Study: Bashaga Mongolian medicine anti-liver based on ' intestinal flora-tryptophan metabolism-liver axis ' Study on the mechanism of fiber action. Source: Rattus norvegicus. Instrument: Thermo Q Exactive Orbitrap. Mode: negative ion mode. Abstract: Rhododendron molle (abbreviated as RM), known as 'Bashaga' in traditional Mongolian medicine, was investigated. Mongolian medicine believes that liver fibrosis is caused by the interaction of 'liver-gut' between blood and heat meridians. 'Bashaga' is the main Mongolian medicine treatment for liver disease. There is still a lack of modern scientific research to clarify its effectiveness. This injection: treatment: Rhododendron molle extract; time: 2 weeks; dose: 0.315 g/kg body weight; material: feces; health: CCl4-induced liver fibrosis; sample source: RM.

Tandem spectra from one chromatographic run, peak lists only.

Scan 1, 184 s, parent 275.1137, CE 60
52.976/72 59.907/67 63.984/63 71.049/76 75.008/66 79.956/999 80.964/515 140.157/72

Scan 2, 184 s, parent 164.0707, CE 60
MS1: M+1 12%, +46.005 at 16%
61.987/999 87.924/59 108.019/76 145.055/62 150.991/62

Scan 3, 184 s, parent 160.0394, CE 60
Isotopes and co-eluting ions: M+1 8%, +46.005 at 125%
52.989/53 61.987/999 65.933/59 74.959/59 131.036/612 132.044/99 160.038/324

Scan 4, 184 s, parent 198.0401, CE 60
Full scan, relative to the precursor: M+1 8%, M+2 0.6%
61.987/232 81.020/121 82.028/999 83.032/37 88.875/30 91.059/29 114.077/36 114.950/38

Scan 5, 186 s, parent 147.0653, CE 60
58.957/287 61.987/999 71.049/317 71.968/157 87.924/860 102.947/160

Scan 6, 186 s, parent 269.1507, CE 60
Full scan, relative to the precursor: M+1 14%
58.028/279 79.956/999 96.958/302 159.934/202 255.289/218

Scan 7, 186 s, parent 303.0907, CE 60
61.987/40 79.956/670 80.964/999 83.049/40 97.924/37 107.844/40 190.139/42 265.984/41 291.174/42

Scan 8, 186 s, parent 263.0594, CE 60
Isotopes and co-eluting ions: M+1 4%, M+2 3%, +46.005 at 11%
59.012/71 79.956/460 80.964/999 87.924/63 96.959/99 100.100/51 103.919/52

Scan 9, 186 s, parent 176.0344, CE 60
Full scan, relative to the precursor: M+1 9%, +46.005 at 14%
54.522/753 58.938/803 92.342/999 120.043/811

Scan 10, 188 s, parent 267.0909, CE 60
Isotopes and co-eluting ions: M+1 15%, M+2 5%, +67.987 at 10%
50.457/59 75.288/61 79.956/999 80.963/132 92.344/118 96.959/78 133.249/69 173.380/66 189.612/69

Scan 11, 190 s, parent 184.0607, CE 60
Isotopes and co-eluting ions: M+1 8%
59.012/999 79.096/97 84.044/742 94.028/421 97.015/594 112.039/589 122.926/105 124.039/846 173.843/127

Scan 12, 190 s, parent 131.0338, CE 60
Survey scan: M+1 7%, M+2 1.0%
63.272/138 72.846/135 87.044/999 87.256/151 92.342/286 93.982/136

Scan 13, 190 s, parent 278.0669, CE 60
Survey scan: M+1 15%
61.987/137 79.956/999 80.963/775 87.924/146 96.959/211 131.036/277 132.044/241 144.044/266 160.039/469 174.055/707

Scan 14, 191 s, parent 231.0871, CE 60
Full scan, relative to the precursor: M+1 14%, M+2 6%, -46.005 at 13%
79.956/848 80.964/160 85.028/235 94.065/999 99.924/356

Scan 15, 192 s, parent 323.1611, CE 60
79.956/999 80.964/500 82.959/133 96.958/331 122.047/299 123.055/504 136.065/94 149.071/150

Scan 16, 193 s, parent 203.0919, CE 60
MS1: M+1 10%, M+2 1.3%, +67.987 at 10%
66.490/812 79.956/864 89.632/655 92.341/999 92.346/892 95.782/629 96.178/682 97.115/631 131.036/782 188.587/655

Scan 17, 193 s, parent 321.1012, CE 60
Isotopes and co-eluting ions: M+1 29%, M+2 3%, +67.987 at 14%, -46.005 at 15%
79.956/522 80.964/999 83.025/71 85.068/79 96.959/165 108.066/78 118.965/87

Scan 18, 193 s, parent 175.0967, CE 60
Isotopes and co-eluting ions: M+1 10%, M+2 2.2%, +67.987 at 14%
57.033/378 58.077/247 64.022/250 67.095/254 79.956/406 82.886/296 90.970/566 118.965/999 126.908/311 139.990/337

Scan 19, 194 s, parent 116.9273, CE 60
99.924/999 100.924/91 116.927/128

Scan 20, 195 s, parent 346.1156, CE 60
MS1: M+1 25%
61.987/123 79.956/999 80.964/922 95.114/149 206.974/127 260.110/117

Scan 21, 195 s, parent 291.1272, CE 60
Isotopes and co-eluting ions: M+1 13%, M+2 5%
50.253/11 63.528/13 64.428/13 78.591/17 79.956/124 80.964/999 92.343/56 107.962/13 164.441/15 281.360/15

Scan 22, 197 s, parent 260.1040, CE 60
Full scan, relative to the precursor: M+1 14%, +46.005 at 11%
57.033/112 59.012/227 61.032/106 79.012/104 79.956/999 80.963/240 96.958/197 99.924/135 171.208/114

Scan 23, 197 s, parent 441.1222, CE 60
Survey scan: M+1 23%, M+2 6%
61.987/48 79.956/999 80.964/180 177.150/23 208.120/24 331.810/25 370.832/30

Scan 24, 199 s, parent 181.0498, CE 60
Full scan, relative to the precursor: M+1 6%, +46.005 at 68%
54.290/579 55.190/530 59.702/624 66.034/770 81.534/751 92.344/787 108.044/999 127.980/654

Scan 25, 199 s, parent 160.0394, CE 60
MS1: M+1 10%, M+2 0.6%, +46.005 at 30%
61.987/82 85.064/17 89.038/53 102.033/17 104.049/75 131.036/206 132.045/124 133.028/19 142.029/19 160.039/999

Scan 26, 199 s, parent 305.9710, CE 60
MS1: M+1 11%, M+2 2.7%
79.956/247 80.964/373 96.959/45 119.049/119 132.044/92 133.028/44 159.031/137 160.039/999 162.055/87 215.974/257

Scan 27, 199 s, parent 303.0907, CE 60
59.012/43 69.033/37 79.956/999 80.964/789 96.959/29 100.111/27 132.043/33 158.961/27 160.039/54 267.931/28

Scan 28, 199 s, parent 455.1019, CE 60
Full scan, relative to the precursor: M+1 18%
61.987/214 79.956/999 80.964/926 111.132/98 130.845/87 204.043/99 265.840/96 436.363/112

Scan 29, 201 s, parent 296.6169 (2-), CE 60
79.956/999 80.964/141 85.842/67 92.343/124 96.959/64 112.668/68 151.637/77 172.603/67 174.300/67 519.598/63

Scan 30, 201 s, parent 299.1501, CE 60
59.012/250 60.920/156 79.956/999 80.964/756 223.844/150

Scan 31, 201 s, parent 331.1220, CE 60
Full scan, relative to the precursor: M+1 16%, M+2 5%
59.012/11 62.984/13 79.956/62 80.964/999 242.241/10

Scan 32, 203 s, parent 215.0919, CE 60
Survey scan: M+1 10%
61.987/603 65.887/84 70.071/86 76.945/99 79.956/109 81.034/111 122.893/245 144.008/999

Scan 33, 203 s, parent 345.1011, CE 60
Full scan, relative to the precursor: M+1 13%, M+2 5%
79.020/51 79.956/999 80.964/904 95.951/92 96.958/115 118.834/57 131.002/57 280.187/58

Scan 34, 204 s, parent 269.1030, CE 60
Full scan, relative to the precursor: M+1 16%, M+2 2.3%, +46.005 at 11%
59.012/83 73.969/58 79.956/134 93.033/81 96.959/73 121.028/999 134.036/296 136.052/438

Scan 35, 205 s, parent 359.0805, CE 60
70.944/94 79.956/774 80.964/999 99.924/234 106.904/105 116.927/211 126.971/128 161.984/120 283.055/115 329.865/103

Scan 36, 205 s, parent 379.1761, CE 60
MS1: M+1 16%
61.987/207 71.021/164 73.028/358 79.956/999 80.964/773 100.135/162 187.828/158 208.765/167

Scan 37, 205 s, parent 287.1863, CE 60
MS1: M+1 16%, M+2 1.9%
71.049/357 79.956/420 80.964/999 95.049/380 97.064/363 98.036/234 123.080/284 124.052/310 151.112/293 287.186/233

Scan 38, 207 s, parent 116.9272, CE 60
99.924/999 100.924/86 116.927/164

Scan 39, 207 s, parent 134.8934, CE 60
58.852/811 65.463/841 66.134/893 66.138/892 71.550/899 78.128/952 80.424/999 89.514/846 94.394/919 115.265/925

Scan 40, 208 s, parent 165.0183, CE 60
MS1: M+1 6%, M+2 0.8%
52.974/365 54.493/336 54.549/374 56.483/334 61.631/353 61.987/746 92.344/483 96.685/459 121.028/999 130.448/390

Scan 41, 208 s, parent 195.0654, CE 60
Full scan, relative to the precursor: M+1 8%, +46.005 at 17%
59.012/73 61.987/116 65.002/31 81.033/999 82.036/59 103.919/310 116.049/68 123.044/80 133.064/31 135.044/51

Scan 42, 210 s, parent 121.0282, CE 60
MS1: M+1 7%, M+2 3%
69.227/236 74.931/297 92.341/999 92.346/287 121.028/577

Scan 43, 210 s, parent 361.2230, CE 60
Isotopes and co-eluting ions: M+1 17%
57.033/877 61.987/999 79.956/696 80.019/466 80.964/429 83.049/896 172.105/482 290.085/485

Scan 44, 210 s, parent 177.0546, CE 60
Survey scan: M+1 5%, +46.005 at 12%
65.038/969 91.054/609 130.041/595 133.065/999

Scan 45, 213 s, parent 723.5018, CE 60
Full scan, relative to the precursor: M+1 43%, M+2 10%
58.028/815 77.974/680 79.956/999 129.844/663 186.207/855 240.027/869 278.888/648 334.793/694 354.955/641 463.471/715

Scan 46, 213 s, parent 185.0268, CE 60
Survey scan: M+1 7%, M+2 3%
79.956/999 119.049/37 121.065/102 122.068/10 185.027/76

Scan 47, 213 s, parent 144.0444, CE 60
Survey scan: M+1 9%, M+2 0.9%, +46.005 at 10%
104.134/28 108.120/29 108.873/28 116.049/600 117.053/50 144.044/999

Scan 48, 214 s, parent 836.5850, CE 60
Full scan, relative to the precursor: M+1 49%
79.956/780 104.028/728 112.076/979 120.016/676 514.351/999

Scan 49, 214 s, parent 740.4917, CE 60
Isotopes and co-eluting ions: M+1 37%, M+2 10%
61.987/999 80.044/13 128.885/13 267.010/21 313.078/16 537.140/16

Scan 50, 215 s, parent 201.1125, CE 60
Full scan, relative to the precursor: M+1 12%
57.033/966 77.679/902 79.306/933 84.395/792 96.151/928 122.492/868 131.650/999 150.671/990 153.859/982

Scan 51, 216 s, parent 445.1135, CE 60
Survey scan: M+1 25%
75.999/135 79.956/182 96.958/525 123.007/157 132.021/140 142.888/135 145.029/999 174.031/194 268.038/237 369.705/161

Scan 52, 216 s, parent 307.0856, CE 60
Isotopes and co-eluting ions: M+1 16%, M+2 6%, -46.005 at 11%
79.956/999 80.964/795 80.968/100 132.978/113 152.982/112 190.079/105

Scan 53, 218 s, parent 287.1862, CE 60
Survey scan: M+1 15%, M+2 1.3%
57.033/560 59.012/593 62.086/387 79.956/999 80.964/724 83.929/442 107.048/533 123.080/586 129.990/503 287.185/565

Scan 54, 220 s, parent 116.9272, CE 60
99.924/999 100.925/95 116.927/155

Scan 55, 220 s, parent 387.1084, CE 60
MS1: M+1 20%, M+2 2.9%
108.020/290 109.028/999 131.049/154 147.044/343 159.044/287 161.060/136 211.040/126 225.054/137 237.055/366 253.051/204

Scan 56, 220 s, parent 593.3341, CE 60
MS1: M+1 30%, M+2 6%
59.012/999 61.987/167 79.956/411 80.964/133 94.064/343 96.081/137 120.081/558 124.075/181 314.753/99 374.288/102

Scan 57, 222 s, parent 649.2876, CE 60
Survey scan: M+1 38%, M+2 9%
79.956/999 80.964/691 130.065/449 137.023/548 144.044/644 236.095/500 277.098/585 422.919/439 434.939/440 441.462/582

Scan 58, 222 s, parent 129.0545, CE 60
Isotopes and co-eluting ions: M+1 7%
92.345/999 99.254/645

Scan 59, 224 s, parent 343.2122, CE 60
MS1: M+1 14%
57.033/251 69.033/111 71.049/140 79.956/999 80.964/679 83.049/147 95.049/124 180.896/133 283.841/133 292.309/123

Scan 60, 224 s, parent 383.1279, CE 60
67.079/15 79.956/63 80.964/999 97.912/15 119.073/21 130.131/14 134.096/161 217.979/16 231.254/18 330.722/18

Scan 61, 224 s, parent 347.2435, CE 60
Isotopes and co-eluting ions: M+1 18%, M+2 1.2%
59.012/214 61.987/765 79.956/999 80.964/585 95.951/265 96.959/557 121.028/270 122.036/191 134.036/203 135.044/655

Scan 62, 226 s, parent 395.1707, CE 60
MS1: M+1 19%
55.992/197 61.987/201 79.956/999 80.964/877 96.959/462 116.072/194 147.937/260 163.951/212

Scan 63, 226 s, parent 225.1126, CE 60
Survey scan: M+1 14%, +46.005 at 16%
51.022/91 53.008/101 59.012/999 61.987/164 79.956/176 81.952/156 104.926/160 124.864/103 126.903/129 182.966/95

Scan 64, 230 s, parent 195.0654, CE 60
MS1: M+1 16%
61.987/40 91.054/145 93.033/125 103.919/298 107.049/18 108.020/22 119.049/22 121.029/21 135.044/999 136.051/123

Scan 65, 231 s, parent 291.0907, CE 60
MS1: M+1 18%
64.921/35 79.956/371 80.964/209 81.033/40 96.959/999 97.065/57 191.020/37

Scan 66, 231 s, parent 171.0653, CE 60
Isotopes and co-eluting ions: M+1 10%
61.987/999 70.408/182 92.343/214 96.474/193 103.442/202 124.890/836

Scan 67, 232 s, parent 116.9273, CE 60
92.343/15 99.924/999 100.924/88 116.927/140

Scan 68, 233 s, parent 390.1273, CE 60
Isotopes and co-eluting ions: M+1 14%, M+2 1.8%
59.012/911 79.956/373 80.964/664 107.049/418 121.028/316 135.044/798 148.051/359 253.086/343 269.081/999 270.086/595

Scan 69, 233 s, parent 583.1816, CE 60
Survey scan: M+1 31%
61.987/999 79.956/593 80.964/341 96.959/898 107.049/205 149.060/202 227.070/171 265.148/189 420.001/173 542.250/170

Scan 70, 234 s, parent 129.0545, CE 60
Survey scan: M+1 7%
68.519/926 70.290/972 113.993/999 123.710/918

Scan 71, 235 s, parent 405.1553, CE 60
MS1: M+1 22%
59.012/999 61.987/199 79.956/254 80.964/348 93.033/154 96.959/218 108.021/379 119.049/102 121.028/586 135.044/854

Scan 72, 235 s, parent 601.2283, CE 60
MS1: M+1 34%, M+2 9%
59.012/392 61.987/589 79.956/216 80.964/300 93.033/118 109.028/222 121.028/411 135.044/379 137.023/999 165.018/671

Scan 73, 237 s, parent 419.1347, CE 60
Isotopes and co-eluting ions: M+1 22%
79.956/518 80.964/307 93.033/191 96.958/310 108.020/796 109.028/373 121.028/999 149.023/423 150.031/179 162.031/610

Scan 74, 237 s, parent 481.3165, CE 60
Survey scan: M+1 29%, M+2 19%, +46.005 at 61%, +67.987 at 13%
61.987/999 78.958/62 79.956/295 96.959/227 229.868/63 364.807/61

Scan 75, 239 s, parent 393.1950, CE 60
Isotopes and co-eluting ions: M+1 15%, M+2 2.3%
57.033/15 61.987/17 79.956/999 80.964/87 95.049/11

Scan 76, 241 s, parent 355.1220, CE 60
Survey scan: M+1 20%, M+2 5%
79.956/999 80.964/48

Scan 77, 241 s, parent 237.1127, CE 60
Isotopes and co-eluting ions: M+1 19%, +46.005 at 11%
66.033/999 79.956/735 81.033/839 96.959/869 100.943/738 108.043/615

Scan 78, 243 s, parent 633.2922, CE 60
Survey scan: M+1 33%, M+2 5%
59.012/162 61.987/999 79.956/222 80.964/180 144.044/208 174.212/165 181.955/183 422.720/173 485.888/187 529.737/177

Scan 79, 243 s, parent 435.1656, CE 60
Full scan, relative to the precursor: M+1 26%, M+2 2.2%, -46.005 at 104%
59.012/628 61.987/312 79.956/240 80.964/290 123.007/315 123.044/285 149.023/306 150.031/999 151.039/293 165.055/276

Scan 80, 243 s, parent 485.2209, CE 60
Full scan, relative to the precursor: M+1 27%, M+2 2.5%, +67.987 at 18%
61.987/180 79.956/999 80.964/188 96.959/157 155.924/19 310.842/20 364.842/20 377.007/22

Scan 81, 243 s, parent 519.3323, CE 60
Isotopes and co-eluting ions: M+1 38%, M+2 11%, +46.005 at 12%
61.987/999 96.959/313 114.119/232 357.133/262 370.964/251 434.879/278

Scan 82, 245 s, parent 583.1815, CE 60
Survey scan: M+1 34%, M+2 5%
59.012/218 61.987/999 79.956/554 80.963/118 96.958/807 119.049/121 135.044/188 147.044/132 162.031/138 483.738/110

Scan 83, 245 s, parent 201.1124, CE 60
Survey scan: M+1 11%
57.033/719 100.098/786 139.112/999 191.893/944

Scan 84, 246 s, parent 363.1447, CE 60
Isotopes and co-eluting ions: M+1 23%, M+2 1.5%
57.033/918 61.987/527 72.991/805 73.028/787 79.956/999 80.964/799 96.959/922 99.924/791 147.080/616 182.912/884

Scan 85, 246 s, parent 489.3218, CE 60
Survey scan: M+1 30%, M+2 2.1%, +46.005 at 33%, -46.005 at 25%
61.987/923 79.956/999 80.964/267 83.049/263 96.958/768 99.971/212 197.155/235 221.136/214 270.788/220 394.390/246

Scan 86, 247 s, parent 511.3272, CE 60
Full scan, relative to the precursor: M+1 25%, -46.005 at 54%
61.987/999 72.968/162 79.956/819 80.963/726 96.959/307 137.081/161 218.183/169 276.776/233 381.945/206 503.665/208

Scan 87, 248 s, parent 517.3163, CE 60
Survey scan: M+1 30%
61.987/999 79.956/168 80.963/154 96.959/586 157.941/129 173.175/137 240.849/132 449.339/149 455.317/285 506.248/170

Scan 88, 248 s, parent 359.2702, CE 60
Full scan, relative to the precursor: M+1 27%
61.987/691 79.956/642 93.033/999 110.925/467 135.043/532 217.044/467 232.014/461 263.795/513 346.782/480

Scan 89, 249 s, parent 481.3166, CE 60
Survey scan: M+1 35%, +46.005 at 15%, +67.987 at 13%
60.900/85 61.987/999 71.012/80 79.956/581 80.964/128 96.958/173

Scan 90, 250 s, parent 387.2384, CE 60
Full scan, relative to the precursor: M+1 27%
56.974/181 57.033/160 59.026/164 79.956/999 80.964/346 190.922/153 270.315/189

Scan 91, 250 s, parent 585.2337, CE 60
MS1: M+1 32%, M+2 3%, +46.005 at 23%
61.987/999 76.075/102 79.956/252 96.959/551 135.044/437 137.023/453 147.043/126 161.060/227 378.754/125

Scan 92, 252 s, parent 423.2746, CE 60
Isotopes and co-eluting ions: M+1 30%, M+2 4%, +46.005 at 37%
57.033/370 59.012/261 61.987/450 69.033/383 71.012/243 71.049/222 79.956/447 80.964/999 359.096/235 423.274/339

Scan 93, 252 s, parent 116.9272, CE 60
51.943/12 76.990/13 99.924/999 100.924/97 106.972/12 116.927/124

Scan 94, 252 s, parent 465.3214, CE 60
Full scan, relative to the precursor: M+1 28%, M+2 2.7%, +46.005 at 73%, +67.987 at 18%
61.987/999 79.956/358 80.963/308 82.045/163 96.959/202 108.086/141 270.076/146

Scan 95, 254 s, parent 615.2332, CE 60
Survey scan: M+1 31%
61.987/999 79.956/252 92.044/195 170.833/218 206.085/208 227.021/306 332.882/247 333.693/210 515.267/200 551.117/229

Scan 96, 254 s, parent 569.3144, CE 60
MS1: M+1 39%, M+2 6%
55.917/18 61.987/182 79.956/239 80.963/19 88.988/21 95.951/302 96.959/999 221.781/19 470.271/20 471.718/21

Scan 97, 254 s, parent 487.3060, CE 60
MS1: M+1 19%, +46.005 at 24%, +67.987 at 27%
61.987/999 79.956/116 80.964/77 96.959/613 148.171/62

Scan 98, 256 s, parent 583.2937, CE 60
61.987/834 79.956/710 80.964/117 95.951/94 96.958/999 109.028/89 120.028/77 123.007/90 151.002/159 199.855/75

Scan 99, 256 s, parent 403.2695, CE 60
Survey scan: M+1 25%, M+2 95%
57.033/227 59.012/306 61.987/215 79.956/381 80.963/267 96.958/999 129.016/203 260.300/203 273.126/213 387.356/203

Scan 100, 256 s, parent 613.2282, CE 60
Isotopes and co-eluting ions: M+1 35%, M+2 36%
61.987/489 109.027/257 123.007/521 151.002/999 166.025/254 288.929/258 292.219/242 321.744/241 412.219/290 521.094/276

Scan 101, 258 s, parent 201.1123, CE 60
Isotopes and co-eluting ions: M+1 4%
60.604/621 77.347/635 86.308/763 87.258/750 92.340/836 92.345/999 109.532/772 138.374/668 197.818/735

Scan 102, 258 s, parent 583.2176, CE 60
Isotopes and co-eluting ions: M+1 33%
61.987/999 79.956/397 80.964/152 96.959/890 108.020/127 109.028/146 123.008/208 151.002/369 152.010/151 232.909/113

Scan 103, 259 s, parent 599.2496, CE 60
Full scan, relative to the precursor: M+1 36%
61.987/547 79.956/180 80.964/229 145.028/154 147.044/772 174.031/315 175.039/999 176.047/235 191.070/162 454.786/153

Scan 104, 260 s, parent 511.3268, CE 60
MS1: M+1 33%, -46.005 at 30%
61.987/452 79.956/519 80.963/465 96.958/999 125.061/210 140.058/219 204.063/237 247.034/302 408.861/235 495.965/259

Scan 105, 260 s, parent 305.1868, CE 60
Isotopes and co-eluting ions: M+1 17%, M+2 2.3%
51.044/77 59.012/999 74.978/90 79.956/126 96.959/140 267.029/107

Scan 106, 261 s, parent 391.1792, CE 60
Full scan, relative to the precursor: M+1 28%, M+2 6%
67.983/31 79.956/396 80.964/999 108.002/31 167.072/29 201.258/33 220.143/30

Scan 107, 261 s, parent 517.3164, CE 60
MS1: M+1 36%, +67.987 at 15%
53.971/151 61.987/999 79.956/222 96.958/823 119.141/198 120.944/208 253.929/196 358.686/193

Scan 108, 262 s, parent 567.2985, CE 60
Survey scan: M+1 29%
61.987/410 72.908/51 79.956/865 80.963/59 95.951/623 96.959/999 120.938/51 182.999/56 517.003/59 553.005/60

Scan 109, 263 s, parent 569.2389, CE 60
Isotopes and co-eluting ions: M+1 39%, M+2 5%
61.987/481 79.956/501 95.951/262 96.959/999 121.028/93 145.028/187 147.044/300 174.031/102 175.039/681 176.047/268

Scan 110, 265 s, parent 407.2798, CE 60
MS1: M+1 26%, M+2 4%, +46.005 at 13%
57.033/115 68.054/109 80.964/206 130.970/123 133.060/147 338.357/148 407.279/999

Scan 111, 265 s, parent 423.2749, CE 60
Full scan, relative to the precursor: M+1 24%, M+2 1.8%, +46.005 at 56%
61.987/724 78.976/559 82.969/581 94.046/535 104.931/636 113.081/631 204.118/667 230.853/688 299.107/802 423.274/999

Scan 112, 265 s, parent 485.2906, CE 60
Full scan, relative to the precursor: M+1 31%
61.987/865 79.956/770 96.959/999 210.159/201 243.012/175 282.857/178 312.812/192

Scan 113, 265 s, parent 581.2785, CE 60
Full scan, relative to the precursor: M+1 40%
50.989/62 61.987/450 79.956/523 96.959/999 114.864/62 115.142/68 322.792/71

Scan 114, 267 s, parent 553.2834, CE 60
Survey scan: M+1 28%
59.009/29 60.068/26 61.987/283 79.956/542 80.964/65 95.951/355 96.959/999 200.842/27 355.797/38 374.746/32

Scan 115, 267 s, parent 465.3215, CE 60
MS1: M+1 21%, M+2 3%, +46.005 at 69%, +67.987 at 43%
61.902/238 61.987/999 78.957/294 79.956/470 96.958/584 115.130/233 240.078/253 281.915/272 338.048/251 462.383/253

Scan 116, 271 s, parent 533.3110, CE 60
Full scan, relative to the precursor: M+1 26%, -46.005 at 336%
51.990/421 61.987/576 78.011/483 87.565/431 92.339/999 92.345/938 126.660/435 161.583/428 162.282/537 243.678/473

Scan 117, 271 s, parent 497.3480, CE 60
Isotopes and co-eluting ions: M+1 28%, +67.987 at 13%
61.987/999 79.956/334 80.964/166 87.078/149 96.959/280 230.236/156 247.274/151

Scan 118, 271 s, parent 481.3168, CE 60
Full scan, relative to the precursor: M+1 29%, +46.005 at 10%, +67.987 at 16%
61.987/880 76.943/531 79.955/588 96.959/999 123.165/590 165.902/541 208.117/595 375.178/724
